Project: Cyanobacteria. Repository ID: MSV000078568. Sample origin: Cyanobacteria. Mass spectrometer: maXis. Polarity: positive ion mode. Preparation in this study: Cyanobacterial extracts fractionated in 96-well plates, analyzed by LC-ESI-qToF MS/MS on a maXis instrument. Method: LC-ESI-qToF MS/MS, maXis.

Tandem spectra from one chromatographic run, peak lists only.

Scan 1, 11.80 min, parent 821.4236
685.6055 100, 686.6069 96, 162.1677 26, 161.1462 18, 157.1322 17, 227.0088 17, 320.7419 13, 553.4270 12, 691.9657 12, 145.1223 11

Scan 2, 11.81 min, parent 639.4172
227.0095 100, 569.4622 65, 159.0074 59, 283.3475 55, 363.0214 54, 364.0309 54, 369.2945 53, 469.4645 52, 637.6233 52, 636.5843 50

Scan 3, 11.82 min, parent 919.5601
257.1647 100, 227.0050 28, 261.1947 25, 258.1672 23, 571.3710 20, 259.1724 18, 663.6157 17, 259.1407 16, 277.1629 14, 685.6071 13

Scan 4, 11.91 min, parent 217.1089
217.1053 100, 215.1245 10, 162.1177 7, 196.9608 6, 181.2140 6, 110.9736 5, 65.0564 5

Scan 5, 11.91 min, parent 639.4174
639.4081 100, 570.3194 14, 636.5695 13, 497.2784 12, 498.2787 12, 207.1102 11, 268.3070 10, 226.8530 10, 503.8966 9, 569.3130 9

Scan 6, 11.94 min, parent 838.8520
226.9512 100, 430.9206 25, 362.9283 16, 702.8607 15, 158.9647 13, 634.8758 12, 231.0812 11, 498.8996 11, 772.5057 11, 603.2371 10

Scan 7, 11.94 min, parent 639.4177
639.4106 100, 569.3146 16, 226.9522 15, 637.4037 12, 283.2706 9, 316.1928 9, 397.2558 9, 605.9089 9, 606.4431 9, 618.4213 9

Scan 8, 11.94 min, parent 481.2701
441.2935 100, 478.3175 55, 268.9692 53, 441.1391 47, 216.9308 46, 322.3485 46, 354.2007 45, 479.2974 45, 245.9501 41, 275.1703 40

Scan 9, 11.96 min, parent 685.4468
683.4339 100, 226.9546 24, 682.4266 8, 621.3981 7, 186.0840 6, 256.9634 6, 242.9313 6, 244.1550 6, 246.0089 6, 362.9240 6

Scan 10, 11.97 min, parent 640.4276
638.6833 100, 226.9581 92, 637.7094 92, 165.1700 90, 255.2880 85, 214.1137 83, 260.2343 83, 436.8477 83, 612.7266 81, 510.5445 80

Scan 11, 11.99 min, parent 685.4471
683.4354 100, 430.9115 14, 226.9501 12, 683.3332 8, 124.0890 8, 227.9567 8, 486.8898 7, 271.0745 7, 683.5664 7, 200.9549 7

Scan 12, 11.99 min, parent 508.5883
437.2197 100, 506.5648 98, 256.2661 86, 506.5185 85, 226.9465 79, 441.2938 63, 345.2929 55, 283.3141 51, 364.2028 51, 372.1651 50

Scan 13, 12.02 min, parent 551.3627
551.3583 100, 481.2552 14, 549.5665 13, 464.5230 12, 548.5826 11, 549.4683 9, 185.0925 7, 209.1285 7, 508.5401 7, 256.2624 7

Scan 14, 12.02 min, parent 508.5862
508.5803 100, 437.2342 17, 226.9487 16, 441.3011 13, 451.7953 10, 270.9703 10, 331.6696 10, 478.7831 10, 271.3145 9, 376.4130 9

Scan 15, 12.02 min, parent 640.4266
569.3378 100, 226.9497 94, 122.1108 91, 266.9621 54, 503.4318 51, 569.3120 51, 553.3017 48, 297.3329 47, 132.9805 46, 197.9675 46

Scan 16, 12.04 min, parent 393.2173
159.0025 100, 227.0076 61, 108.1104 58, 349.3161 55, 362.2763 49, 391.3148 49, 322.3468 47, 325.1419 45, 189.0218 44, 373.9121 43

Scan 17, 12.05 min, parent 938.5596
601.3746 100, 602.3791 53, 227.0077 39, 603.3768 21, 635.0385 19, 556.3259 18, 431.0200 17, 526.3519 17, 499.0172 13, 567.0272 10

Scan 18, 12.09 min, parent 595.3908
525.4171 100, 158.9981 80, 227.0109 75, 592.7942 75, 431.0153 59, 187.0932 58, 514.9467 57, 218.1319 56, 492.6771 56, 198.0498 51

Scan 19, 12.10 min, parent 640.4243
159.0003 100, 366.1953 69, 638.8419 69, 227.0115 43, 301.2285 43, 431.0164 41, 475.3095 40, 501.2980 39, 334.0318 37, 282.3467 36

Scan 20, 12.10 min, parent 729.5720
727.6389 100, 685.6050 42, 686.6086 29, 454.4183 20, 727.7289 19, 455.4161 15, 417.3844 14, 257.1323 11, 387.3272 10, 726.8372 9

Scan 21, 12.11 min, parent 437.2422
406.2956 100, 373.2846 96, 171.0943 93, 227.0081 93, 374.3583 89, 184.9381 87, 266.0216 87, 435.3643 85, 350.2687 83, 387.4730 83

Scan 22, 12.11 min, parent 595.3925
525.4142 100, 526.4139 70, 242.9801 69, 320.9435 64, 227.0077 62, 159.0002 58, 177.1642 53, 188.0076 49, 229.1220 47, 593.0108 46

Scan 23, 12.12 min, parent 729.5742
727.6310 100, 685.6060 42, 454.4108 42, 686.6074 34, 727.7307 22, 687.6047 16, 688.6173 16, 431.0190 15, 660.7839 15, 726.6345 14

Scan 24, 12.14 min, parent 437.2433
371.1614 100, 320.8634 89, 401.7613 86, 165.0137 62, 184.8861 59, 158.9649 58, 266.9970 57, 282.1126 55, 286.3100 55, 373.2291 53

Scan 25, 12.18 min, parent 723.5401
685.4347 100, 723.5308 38, 686.4463 35, 721.4848 16, 721.5839 15, 719.8285 14, 566.9059 11, 106.9518 11, 226.9532 11, 287.0159 11

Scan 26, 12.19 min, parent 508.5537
284.2961 100, 256.2656 57, 441.3054 32, 506.5779 25, 505.5147 19, 506.5379 19, 226.9535 18, 238.9707 15, 254.2797 14, 326.3436 14

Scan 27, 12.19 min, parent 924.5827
537.2244 100, 226.9537 55, 613.2389 52, 645.2690 43, 538.2286 41, 362.9243 25, 494.5619 22, 614.2475 19, 539.2197 15, 242.9274 11

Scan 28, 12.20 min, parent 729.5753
727.4566 100, 686.4350 47, 685.4349 25, 727.5503 20, 687.4481 19, 728.0164 18, 454.3070 14, 725.5242 13, 306.2107 12, 226.9504 11

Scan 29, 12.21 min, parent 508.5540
284.2939 100, 256.2634 48, 285.3017 43, 312.3254 37, 506.5315 36, 506.5771 27, 284.3533 24, 196.1842 23, 340.3515 21, 466.4948 21

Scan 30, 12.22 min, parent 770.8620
226.9516 100, 430.9115 47, 498.8963 35, 566.8879 30, 362.9262 27, 158.9645 26, 766.5260 15, 227.9569 13, 499.8973 13, 129.9837 12
